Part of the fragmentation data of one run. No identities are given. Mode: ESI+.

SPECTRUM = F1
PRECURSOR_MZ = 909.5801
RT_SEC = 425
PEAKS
909.577 100, 907.549 20, 863.564 12, 907.615 11, 905.608 9,
907.484 8, 864.584 8, 905.517 8, 906.500 6, 351.105 6,
471.194 6, 337.094 5, 673.325 5, 226.115 5, 906.607 5,
906.002 4, 281.092 4, 214.134 4, 191.064 4, 300.928 4,
485.145 4, 571.285 4

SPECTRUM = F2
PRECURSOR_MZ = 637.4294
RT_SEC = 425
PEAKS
634.460 100, 637.427 71, 633.450 36, 635.471 27, 226.949 13,
635.408 13, 337.106 10, 530.546 8, 165.170 8, 325.196 7,
362.922 6, 338.111 6, 495.257 5, 339.227 5, 593.373 5,
444.926 5, 77.039 5, 87.045 5, 516.363 5, 516.926 5,
634.888 5, 284.211 5

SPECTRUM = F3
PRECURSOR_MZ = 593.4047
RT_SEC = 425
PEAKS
590.431 100, 593.405 55, 591.436 33, 589.427 13, 590.889 6,
411.360 6, 591.323 5, 591.376 4, 140.074 4, 320.162 4,
554.371 3, 365.134 3, 452.225 3, 151.014 3, 89.057 3,
137.042 3, 164.929 3, 133.089 3, 196.070 3, 258.077 3,
495.263 3, 199.091 3

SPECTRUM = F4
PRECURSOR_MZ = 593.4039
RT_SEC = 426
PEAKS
590.433 100, 593.405 73, 591.433 20, 411.366 10, 589.422 7,
393.350 5, 337.103 5, 589.306 5, 394.221 4, 578.429 4,
460.976 3, 406.250 3, 589.694 3, 80.948 3, 179.181 3,
589.372 3, 445.790 3, 156.078 3, 183.139 3, 217.198 3,
573.347 3, 139.116 3

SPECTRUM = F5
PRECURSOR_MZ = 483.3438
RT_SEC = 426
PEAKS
483.342 100, 481.380 7, 480.313 7, 175.033 6, 199.111 6,
253.173 6, 95.084 6, 423.370 5, 211.168 5, 298.896 5,
174.078 5, 276.934 5, 147.038 4, 313.261 4, 171.120 4,
182.087 4, 203.178 4, 197.129 4, 223.123 4, 413.252 4,
481.320 4, 142.057 4

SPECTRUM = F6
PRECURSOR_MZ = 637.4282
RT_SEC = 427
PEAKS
637.429 100, 634.463 16, 325.199 13, 337.103 12, 635.469 10,
635.422 8, 437.200 6, 634.397 6, 633.458 6, 324.180 5,
155.072 5, 300.138 5, 338.114 5, 604.843 5, 283.257 4,
499.911 4, 219.052 4, 507.319 4, 617.345 4, 155.104 4,
634.900 4, 498.267 3

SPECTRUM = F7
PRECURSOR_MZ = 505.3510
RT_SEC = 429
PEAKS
505.347 100, 502.377 39, 503.383 18, 503.289 6, 467.805 4,
485.350 4, 267.152 3, 465.116 3, 503.798 3, 175.075 3,
123.084 3, 254.905 3, 337.104 3, 128.019 3, 163.146 2,
337.158 2, 216.925 2, 250.226 2, 348.701 2, 448.039 2,
189.956 2, 193.118 2

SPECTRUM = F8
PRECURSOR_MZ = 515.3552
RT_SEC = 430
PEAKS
515.360 100, 513.347 12, 513.297 4, 210.134 4, 103.023 3,
426.207 3, 449.313 3, 477.327 3, 223.136 3, 239.234 3,
128.956 3, 196.107 3, 347.186 3, 478.342 3, 387.293 3,
263.163 2, 91.057 2, 226.944 2, 495.454 2, 503.215 2,
244.185 2, 499.349 2

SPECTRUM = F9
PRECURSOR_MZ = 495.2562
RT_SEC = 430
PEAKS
495.254 100, 493.331 71, 441.212 60, 124.129 28, 251.046 28,
492.359 26, 365.197 26, 408.502 26, 85.104 25, 89.059 25,
223.052 24, 446.303 24, 241.126 24, 385.161 24, 299.214 23,
410.857 23, 476.301 23, 244.877 21, 493.125 21, 476.211 20,
269.137 19, 470.327 19

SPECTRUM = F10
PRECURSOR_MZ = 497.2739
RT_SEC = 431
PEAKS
497.272 100, 441.212 19, 495.257 13, 494.564 11, 442.215 7,
495.567 6, 365.201 5, 226.952 5, 385.139 5, 495.326 4,
268.115 3, 155.012 3, 283.179 3, 495.394 3, 384.811 2,
101.069 2, 362.325 2, 385.081 2, 179.174 2, 258.174 2,
398.935 2, 139.069 2

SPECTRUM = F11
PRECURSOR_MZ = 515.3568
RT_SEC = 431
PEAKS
515.358 100, 513.354 11, 411.950 6, 397.275 5, 477.330 4,
512.348 4, 399.185 4, 455.318 4, 167.095 4, 285.085 4,
454.020 4, 244.865 3, 454.349 3, 123.084 3, 175.130 3,
133.087 3, 109.101 3, 159.113 3, 399.248 3, 513.254 3,
170.937 3, 280.962 3

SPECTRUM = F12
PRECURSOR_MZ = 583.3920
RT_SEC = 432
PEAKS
583.394 100, 117.092 8, 133.082 5, 567.442 4, 581.391 4,
581.289 3, 302.688 3, 186.125 3, 580.396 2, 581.441 2,
371.235 2, 389.252 2, 313.197 2, 579.857 2, 116.075 2,
488.078 2, 581.327 2, 572.404 2, 292.226 1, 474.882 1,
575.863 1, 221.145 1

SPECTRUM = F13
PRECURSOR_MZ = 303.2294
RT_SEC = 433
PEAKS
303.233 100, 233.071 10, 90.980 8, 91.056 7, 301.179 7,
155.038 7, 242.971 7, 135.081 6, 140.114 6, 145.083 6,
147.118 6, 157.121 6

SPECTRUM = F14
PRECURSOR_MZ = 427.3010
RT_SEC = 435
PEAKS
427.303 100, 186.909 7, 107.077 5, 425.296 5, 425.211 5,
143.073 4, 226.950 4, 288.891 4, 191.106 4, 268.041 4,
287.193 4, 253.167 3, 309.291 3, 345.298 3, 411.351 3,
425.253 3, 164.932 3, 369.200 3, 382.303 3, 398.222 3,
133.101 3, 310.237 3

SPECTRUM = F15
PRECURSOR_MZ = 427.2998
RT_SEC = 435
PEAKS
427.304 100, 425.286 18, 425.248 6, 158.967 5, 312.854 3,
425.207 3, 253.157 3, 85.066 2, 190.005 2, 367.306 2,
155.182 2, 317.275 2, 374.818 2, 387.216 2, 425.380 2,
372.053 2, 288.199 2, 411.378 2, 269.185 2, 331.198 2,
291.231 2, 90.972 2

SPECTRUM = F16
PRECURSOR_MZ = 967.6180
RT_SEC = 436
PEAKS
967.623 100, 921.623 8, 963.671 7, 964.564 6, 865.570 6,
833.239 6, 87.044 6, 169.105 6, 687.386 5, 965.649 5,
117.089 5, 158.965 5, 779.394 5, 943.924 5, 377.182 5,
253.083 4, 143.107 4, 168.094 4, 264.266 4, 200.951 4,
569.247 4, 827.494 4

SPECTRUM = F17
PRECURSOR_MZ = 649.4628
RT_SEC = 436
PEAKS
337.105 100, 338.106 20, 647.437 11, 351.214 5, 649.454 5,
207.099 3, 251.121 3, 646.449 3, 334.174 3, 319.233 2,
207.132 2, 352.213 2, 586.491 2, 647.316 2, 290.089 2,
325.206 2, 597.481 2

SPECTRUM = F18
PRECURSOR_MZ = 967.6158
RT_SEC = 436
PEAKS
967.619 100, 963.611 4, 963.707 4, 922.548 4, 454.897 4,
818.773 3, 155.086 3, 430.929 3, 864.571 3, 922.611 3,
965.591 3, 337.033 3, 493.267 3, 226.120 3, 515.906 3,
904.976 3, 921.627 3, 499.183 3, 965.675 3, 647.348 3,
863.586 3, 921.550 3

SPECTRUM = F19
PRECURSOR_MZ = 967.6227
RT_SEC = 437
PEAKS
967.615 100, 921.614 13, 965.689 10, 221.136 8, 963.538 8,
922.619 7, 965.612 6, 335.131 6, 194.112 5, 387.237 5,
964.040 5, 161.121 5, 413.350 5, 530.762 5, 794.916 5,
710.502 5, 908.548 5, 718.642 4, 173.117 4, 355.854 4,
149.096 4, 244.847 4

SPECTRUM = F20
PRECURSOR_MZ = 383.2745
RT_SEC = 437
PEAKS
383.280 100, 381.339 11, 381.270 7, 153.088 7, 143.010 6,
133.104 5, 275.155 5, 381.249 5, 80.949 4, 322.862 4,
347.151 4, 109.103 4, 365.304 4, 169.192 4, 287.275 4,
363.165 4, 282.282 3, 275.210 3, 317.123 3

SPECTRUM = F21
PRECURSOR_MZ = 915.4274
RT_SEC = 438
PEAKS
601.313 100, 602.313 33, 315.094 9, 499.242 7, 527.242 5,
789.992 5, 603.319 5, 179.068 5, 268.927 4, 471.175 3,
247.930 3, 545.249 3, 427.191 3, 912.548 2, 443.186 2,
233.093 2, 259.033 2, 500.242 2, 321.926 2, 472.178 2,
207.119 2

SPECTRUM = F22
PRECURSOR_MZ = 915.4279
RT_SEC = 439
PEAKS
601.313 100, 602.313 23, 315.099 12, 247.934 7, 259.034 6,
789.985 6, 603.318 5, 499.243 5, 179.070 4, 545.252 4,
471.175 4, 527.240 4, 604.330 3, 443.190 3, 501.267 3,
677.971 3, 601.176 2, 175.990 2, 601.119 2, 227.917 2,
565.969 2

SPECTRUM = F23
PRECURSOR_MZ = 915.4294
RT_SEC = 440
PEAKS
601.312 100, 602.317 30, 603.317 9, 789.989 6, 545.252 5,
259.036 4, 315.100 4, 601.235 4, 179.067 4, 247.936 3,
433.932 3, 316.101 3, 527.238 3, 471.172 2, 245.938 2

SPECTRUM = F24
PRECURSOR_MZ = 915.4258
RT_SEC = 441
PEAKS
601.312 100, 602.314 41, 315.099 6, 471.175 4, 527.243 4,
603.318 4, 259.032 4, 545.258 4, 179.071 4, 528.242 4,
677.976 4, 789.995 3, 321.931 3, 911.645 3, 499.243 3,
565.965 3

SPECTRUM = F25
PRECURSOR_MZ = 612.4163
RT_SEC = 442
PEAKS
612.415 100, 609.372 23, 608.869 15, 609.903 11, 193.112 10,
175.131 9, 609.420 8, 323.100 8, 609.855 7, 233.180 7,
273.152 7, 506.384 7, 546.544 7, 610.327 6, 507.861 6,
176.137 6, 234.181 6, 200.949 6, 609.315 6, 610.665 6,
117.090 5, 191.007 5

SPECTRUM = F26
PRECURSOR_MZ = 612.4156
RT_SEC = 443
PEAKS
612.411 100, 117.090 9, 609.348 7, 610.401 6, 608.881 4,
331.206 4, 606.958 4, 571.449 3, 151.117 3, 529.370 3,
87.038 3, 128.955 3, 280.191 3, 514.358 3, 140.062 3,
569.929 3, 577.309 3, 146.107 3, 271.156 3, 270.142 3,
364.187 3, 610.576 3

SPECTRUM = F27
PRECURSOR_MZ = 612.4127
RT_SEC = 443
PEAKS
612.416 100, 609.373 7, 337.103 7, 215.140 4, 608.888 4,
117.089 3, 609.944 3, 576.342 3, 609.307 2, 575.354 2,
609.871 2, 186.120 2, 217.017 2, 597.265 2, 609.914 2,
139.150 2, 535.377 2, 158.967 2, 602.407 2, 182.898 1,
385.172 1, 555.398 1

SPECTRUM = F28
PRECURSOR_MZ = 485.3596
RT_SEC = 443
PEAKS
485.355 100, 483.383 49, 482.380 16, 95.086 8, 81.072 7,
136.108 6, 482.292 6, 107.088 6, 349.162 6, 352.888 6,
162.909 6, 226.942 5, 353.294 5, 483.277 5, 90.977 5,
158.124 5, 166.933 5, 306.180 5, 466.388 5, 80.951 5,
246.864 5, 393.246 5

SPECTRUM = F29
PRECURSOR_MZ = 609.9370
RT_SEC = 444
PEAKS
608.376 100, 215.145 54, 575.330 41, 117.092 29, 447.297 23,
595.328 19, 583.294 18, 576.346 17, 251.194 16, 186.130 15,
382.338 15, 401.286 15, 607.654 15, 567.647 14, 103.075 13,
175.141 13, 204.148 13, 331.222 13, 586.864 13, 607.867 13

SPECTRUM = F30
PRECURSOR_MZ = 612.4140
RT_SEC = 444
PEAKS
612.415 100, 609.385 5, 575.342 4, 609.930 3, 186.125 2,
610.423 2, 117.092 2, 608.880 2, 337.106 2, 576.346 2,
261.031 1, 264.936 1, 577.411 1, 85.103 1, 205.081 1,
314.248 1, 87.048 1, 350.883 1, 591.457 1, 101.096 1,
175.135 1, 536.369 1

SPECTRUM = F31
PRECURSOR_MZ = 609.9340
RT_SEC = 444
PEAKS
608.371 100, 337.108 29, 117.093 22, 244.167 22, 215.126 21,
175.130 21, 455.189 17, 177.113 16, 575.342 13, 598.389 13,
607.422 12, 337.913 12, 567.680 11, 133.084 11, 339.254 11,
419.225 11, 273.187 10, 291.223 10, 598.237 10, 99.077 10,
117.070 10, 302.711 9

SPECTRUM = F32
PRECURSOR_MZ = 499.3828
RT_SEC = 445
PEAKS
497.363 100, 226.952 48, 158.962 22, 343.060 21, 385.254 18,
439.266 18, 461.184 17, 294.960 16, 163.002 16, 381.269 13,
362.933 12, 211.024 11, 496.831 11, 265.228 11, 314.922 11,
332.224 11, 496.304 11, 313.197 10, 313.230 10, 439.312 10,
465.303 10, 132.990 9

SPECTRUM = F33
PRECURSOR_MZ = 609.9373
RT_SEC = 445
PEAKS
608.376 100, 186.123 36, 117.091 20, 607.415 19, 215.142 15,
244.167 14, 175.134 13, 505.333 12, 226.952 11, 302.203 9,
590.422 9, 601.425 9, 338.112 8, 357.674 8, 575.329 8,
597.897 8, 364.752 8, 604.486 8, 526.608 8, 606.372 8,
215.204 7, 431.161 7

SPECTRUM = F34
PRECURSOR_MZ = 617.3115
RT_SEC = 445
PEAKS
617.309 100, 613.922 46, 614.415 29, 613.415 16, 615.454 16,
389.165 15, 259.038 13, 269.138 10, 333.108 9, 365.135 9,
315.096 9, 317.181 8, 615.340 8, 360.928 8, 275.020 7,
614.019 7, 615.409 7, 87.046 7, 270.138 7, 615.577 7,
351.135 7, 496.326 7

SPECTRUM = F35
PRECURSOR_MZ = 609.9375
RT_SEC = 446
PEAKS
608.372 100, 117.091 68, 437.236 42, 575.846 32, 607.418 31,
607.456 31, 575.339 28, 200.951 27, 607.867 26, 361.179 24,
244.167 23, 273.200 22, 609.944 22, 331.204 21, 601.432 21,
607.318 21, 606.437 19, 340.247 17, 216.930 17, 503.410 17,
284.175 17, 572.856 17

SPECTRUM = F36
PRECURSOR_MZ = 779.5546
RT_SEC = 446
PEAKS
779.550 100, 775.467 43, 226.954 13, 777.481 13, 776.475 11,
775.539 10, 337.119 10, 435.235 9, 776.549 7, 254.894 7,
216.928 6, 312.847 6, 725.472 6, 773.474 6, 144.077 6,
239.071 6, 87.046 6, 90.979 6, 211.965 6, 293.199 6,
649.786 6, 369.247 5

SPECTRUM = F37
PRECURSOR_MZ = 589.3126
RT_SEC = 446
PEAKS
586.366 100, 587.392 57, 586.853 38, 553.322 31, 233.176 29,
117.090 28, 157.122 26, 586.436 24, 108.084 19, 175.134 17,
586.675 16, 367.110 12, 204.160 11, 337.253 10, 397.948 10,
87.043 9, 142.954 9, 166.134 9, 440.231 9, 379.215 9,
143.033 8, 163.052 8

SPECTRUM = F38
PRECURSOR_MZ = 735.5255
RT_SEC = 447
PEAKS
735.523 100, 732.449 6, 731.461 6, 451.268 5, 476.033 4,
167.010 4, 448.237 4, 128.945 4, 597.861 4, 700.405 4,
733.522 4, 153.090 4, 135.092 3, 595.322 3, 708.532 3,
337.101 3, 511.321 3, 648.430 3, 624.837 3, 423.239 3,
733.448 3, 226.950 3

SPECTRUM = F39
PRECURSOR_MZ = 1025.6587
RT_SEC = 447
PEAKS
1025.660 100, 979.656 5, 980.680 5, 812.345 5, 661.172 5,
985.892 4, 228.148 4, 458.270 4, 1021.689 4, 1021.548 4,
1022.705 4, 707.236 4, 898.383 4, 395.752 4, 531.295 4,
587.275 4, 484.185 4, 579.999 4, 616.768 4, 671.301 4,
940.426 4, 727.424 3

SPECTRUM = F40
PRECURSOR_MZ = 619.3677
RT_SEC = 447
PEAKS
619.364 100, 617.312 85, 315.096 31, 389.176 19, 259.036 17,
125.003 16, 617.456 15, 538.323 15, 616.905 12, 616.860 12,
515.248 10, 561.238 10, 437.687 9, 152.063 8, 333.107 8,
413.282 8, 189.127 7, 335.230 7, 401.287 7, 597.938 7,
510.958 7, 437.218 7

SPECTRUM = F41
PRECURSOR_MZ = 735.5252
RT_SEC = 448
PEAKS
735.525 100, 732.434 14, 200.957 6, 681.772 5, 123.078 5,
186.916 5, 305.877 5, 530.901 5, 575.431 5, 408.173 5,
496.885 5, 720.707 5, 85.099 5, 665.454 5, 733.442 5,
533.296 4, 732.551 4, 247.128 4, 394.907 4, 610.796 4,
229.136 4, 732.901 4

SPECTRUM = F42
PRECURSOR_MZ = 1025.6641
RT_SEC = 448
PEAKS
1025.659 100, 981.655 9, 1021.722 6, 979.659 5, 381.245 4,
565.089 4, 980.664 4, 218.920 4, 961.817 4, 1020.745 4,
342.663 4, 366.059 4, 550.323 4, 934.623 4, 322.894 4,
365.139 4, 400.217 4, 501.256 4, 609.357 4, 764.303 4,
1023.676 4, 335.136 3

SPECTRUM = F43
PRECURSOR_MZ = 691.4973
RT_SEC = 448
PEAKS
691.497 100, 689.385 17, 688.469 15, 158.961 10, 232.130 7,
663.409 6, 685.439 6, 267.121 6, 232.927 5, 264.925 5,
663.872 5, 261.971 5, 430.814 5, 322.840 5, 467.296 5,
378.879 4, 408.230 4, 656.451 4, 249.148 4, 87.045 4,
481.358 4, 574.879 4

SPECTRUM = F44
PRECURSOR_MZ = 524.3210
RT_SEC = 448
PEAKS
524.326 100, 522.606 26, 488.848 14, 229.139 12, 267.121 10,
87.043 10, 521.311 10, 252.866 9, 133.097 9, 256.300 9,
261.113 8, 465.343 7, 211.172 7, 258.175 7, 313.243 7,
95.091 6, 455.321 6, 522.268 6, 343.164 6, 385.233 6,
433.295 6, 121.068 6

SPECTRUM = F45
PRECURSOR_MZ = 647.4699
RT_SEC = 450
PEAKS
647.472 100, 337.106 55, 338.112 9, 250.113 6, 253.144 4,
323.963 4, 366.167 4, 501.390 3, 500.266 3, 631.312 3,
644.394 3, 554.794 3, 641.084 3, 501.008 3, 644.450 3,
89.065 3, 337.045 3, 108.018 3, 437.303 3, 544.884 3,
124.997 3, 306.903 2

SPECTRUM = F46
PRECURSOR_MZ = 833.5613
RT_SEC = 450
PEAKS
833.557 100, 831.511 6, 829.498 5, 88.913 4, 830.991 4,
184.071 3, 233.852 3, 700.920 3, 829.619 3, 802.928 3,
829.568 3, 505.153 3, 315.098 3, 163.102 3, 223.161 3,
227.130 3, 653.830 3, 155.081 2, 209.131 2, 277.175 2,
310.275 2, 373.030 2

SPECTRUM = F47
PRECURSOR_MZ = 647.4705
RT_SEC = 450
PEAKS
647.470 100, 337.103 89, 338.113 9, 641.399 6, 352.213 6,
645.444 6, 162.986 4, 289.218 4, 409.300 4, 413.918 4,
349.216 4, 547.020 4, 508.822 4, 188.033 4, 319.238 4,
141.162 3, 271.166 3, 353.201 3, 591.886 3, 224.014 3,
580.897 3, 631.442 3

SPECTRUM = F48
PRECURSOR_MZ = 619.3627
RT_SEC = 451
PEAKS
619.362 100, 617.369 7, 105.078 6, 142.944 5, 573.631 5,
326.058 5, 490.348 5, 617.293 5, 332.221 4, 341.352 4,
360.233 4, 527.662 4, 616.375 4, 617.437 4, 574.293 4,
226.955 4, 212.105 3, 616.456 3, 221.186 3, 515.359 3,
186.080 3, 322.748 3

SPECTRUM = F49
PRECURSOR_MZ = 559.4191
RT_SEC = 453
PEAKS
559.420 100, 207.135 16, 519.304 10, 301.212 8, 249.142 5,
227.161 5, 251.125 4, 207.098 4, 388.248 3, 163.077 3,
342.197 3, 305.149 3, 557.392 3, 124.053 3, 319.154 3,
372.111 3, 139.113 2, 165.083 2, 172.110 2, 266.145 2,
357.067 2, 556.378 2

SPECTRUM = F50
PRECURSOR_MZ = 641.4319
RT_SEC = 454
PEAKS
641.434 100, 338.110 8, 639.425 8, 325.196 7, 489.363 6,
302.211 6, 244.169 5, 559.371 5, 638.390 5, 305.153 5,
529.370 5, 175.132 5, 414.277 4, 578.401 4, 630.354 4,
638.978 4, 157.099 4, 351.276 4, 563.381 4, 407.246 4,
597.207 4, 150.116 4

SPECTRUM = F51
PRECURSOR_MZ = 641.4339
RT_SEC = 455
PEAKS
641.437 100, 175.137 9, 638.963 4, 215.152 4, 438.271 3,
639.449 3, 186.911 3, 547.050 3, 186.126 2, 233.120 2,
415.275 2, 522.952 2, 639.489 2, 575.826 2, 620.971 2,
369.253 2, 623.861 2, 244.169 2, 311.293 2, 449.161 2,
344.929 2, 470.963 2

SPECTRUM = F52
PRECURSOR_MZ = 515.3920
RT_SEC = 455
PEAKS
515.389 100, 513.346 19, 372.234 6, 165.135 5, 377.225 4,
513.288 4, 511.434 4, 354.225 4, 289.295 4, 93.068 4,
512.507 4, 428.766 3, 81.036 3, 331.172 3, 176.126 3,
174.106 3, 315.249 3, 337.090 3, 200.910 3, 245.082 3,
309.130 3, 316.087 2

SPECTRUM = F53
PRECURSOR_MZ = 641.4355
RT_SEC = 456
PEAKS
641.436 100, 639.374 3, 325.212 3, 337.108 3, 273.203 3,
117.086 3, 575.340 2, 175.135 2, 311.291 2, 273.715 2,
574.722 2, 639.420 2, 487.371 2, 638.953 2, 197.990 2,
338.110 2, 584.264 2, 412.197 2, 418.999 2, 85.100 1,
458.848 1, 255.152 1

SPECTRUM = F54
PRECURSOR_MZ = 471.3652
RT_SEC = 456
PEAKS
471.365 100, 200.954 7, 117.066 4, 229.153 4, 224.965 4,
467.991 4, 297.897 3, 319.189 3, 404.998 3, 203.105 3,
125.096 3, 337.050 3, 109.090 2, 327.161 2, 453.316 2,
155.061 2, 169.022 2, 271.242 2, 433.298 2, 129.990 2,
185.133 2, 247.165 2

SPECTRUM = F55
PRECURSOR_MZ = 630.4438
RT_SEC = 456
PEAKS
117.093 100, 597.352 57, 597.862 49, 627.339 48, 215.146 46,
619.405 42, 186.124 38, 81.031 37, 175.131 37, 233.175 33,
627.388 33, 226.950 33, 412.145 33, 505.345 30, 621.431 27,
302.208 26, 559.367 26, 365.140 26, 429.281 25, 628.419 25,
216.143 24, 354.250 23

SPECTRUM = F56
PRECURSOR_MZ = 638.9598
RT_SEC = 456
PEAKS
244.170 100, 325.193 90, 636.430 87, 215.142 81, 117.091 72,
638.964 71, 186.121 66, 637.370 59, 213.115 52, 630.433 49,
206.139 48, 157.126 44, 630.943 44, 635.438 44, 186.912 43,
357.223 41, 593.499 38, 630.519 37, 369.243 36, 637.434 36,
507.008 35, 282.690 34

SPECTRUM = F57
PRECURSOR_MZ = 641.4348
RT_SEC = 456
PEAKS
641.436 100, 639.452 6, 117.091 4, 186.123 3, 337.106 3,
638.959 2, 244.166 2, 175.136 2, 597.354 2, 325.207 2,
630.440 1, 575.839 1, 639.378 1, 429.278 1, 638.882 1,
273.185 1, 623.474 1, 612.091 1, 631.445 1, 606.027 1,
639.744 1, 176.137 1

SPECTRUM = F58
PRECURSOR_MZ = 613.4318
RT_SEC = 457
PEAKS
613.430 100, 611.917 6, 611.408 5, 609.887 3, 611.344 2,
567.359 2, 610.903 2, 610.413 2, 444.339 1, 284.916 1,
173.077 1, 149.126 1, 158.961 1, 208.032 1, 368.841 1,
581.815 1, 609.998 1, 337.105 1, 371.129 1, 137.057 1,
280.238 1, 338.122 1

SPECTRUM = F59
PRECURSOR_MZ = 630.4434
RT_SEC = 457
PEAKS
597.346 100, 117.090 98, 186.124 76, 291.215 40, 215.147 36,
81.031 36, 175.134 35, 597.852 34, 244.167 33, 621.415 31,
85.102 30, 371.243 26, 619.890 26, 628.434 25, 157.102 22,
390.249 22, 626.865 21, 389.251 19, 515.348 19, 129.041 18,
505.336 18, 313.213 17

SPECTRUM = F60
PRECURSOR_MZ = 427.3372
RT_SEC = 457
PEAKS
427.338 100, 226.953 12, 232.001 6, 139.073 5, 425.227 5,
147.114 4, 133.109 4, 123.121 3, 115.078 3, 133.084 3,
204.916 3, 227.182 3, 90.975 3, 231.214 3, 169.124 2,
312.854 2, 359.219 2, 245.225 2

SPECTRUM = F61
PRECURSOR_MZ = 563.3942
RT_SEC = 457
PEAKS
207.133 100, 563.390 88, 266.140 62, 251.125 45, 124.049 38,
531.310 36, 561.380 35, 207.098 32, 561.330 32, 267.154 27,
553.369 26, 401.291 21, 560.128 17, 165.082 16, 289.111 15,
445.331 15, 463.256 15, 560.389 15, 393.204 14, 149.058 13,
379.287 13, 395.228 13

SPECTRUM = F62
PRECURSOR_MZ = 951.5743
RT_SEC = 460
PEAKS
951.579 100, 357.268 6, 489.338 3, 533.365 3, 200.951 3,
327.226 2, 643.419 2, 304.187 2, 313.238 2, 321.119 2,
337.100 2, 382.191 1, 459.211 1, 401.343 1, 229.142 1,
598.393 1, 948.659 1, 655.635 1, 509.294 1, 561.244 1,
591.284 1, 635.369 1

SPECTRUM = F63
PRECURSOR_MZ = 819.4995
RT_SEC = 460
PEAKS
819.500 100, 815.498 3, 817.550 3, 817.500 3, 445.317 3,
816.598 3, 445.288 3, 386.828 2, 751.961 2, 151.069 2,
663.856 2, 270.964 2, 427.251 1, 493.402 1, 198.974 1,
263.147 1, 707.929 1, 816.480 1, 361.237 1, 532.384 1,
663.461 1, 784.511 1

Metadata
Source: Homo sapiens
Acquired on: maXis
Study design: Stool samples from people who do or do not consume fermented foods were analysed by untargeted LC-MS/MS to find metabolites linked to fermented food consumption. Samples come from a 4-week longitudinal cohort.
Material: feces
Project: Danone fermentation study
Repository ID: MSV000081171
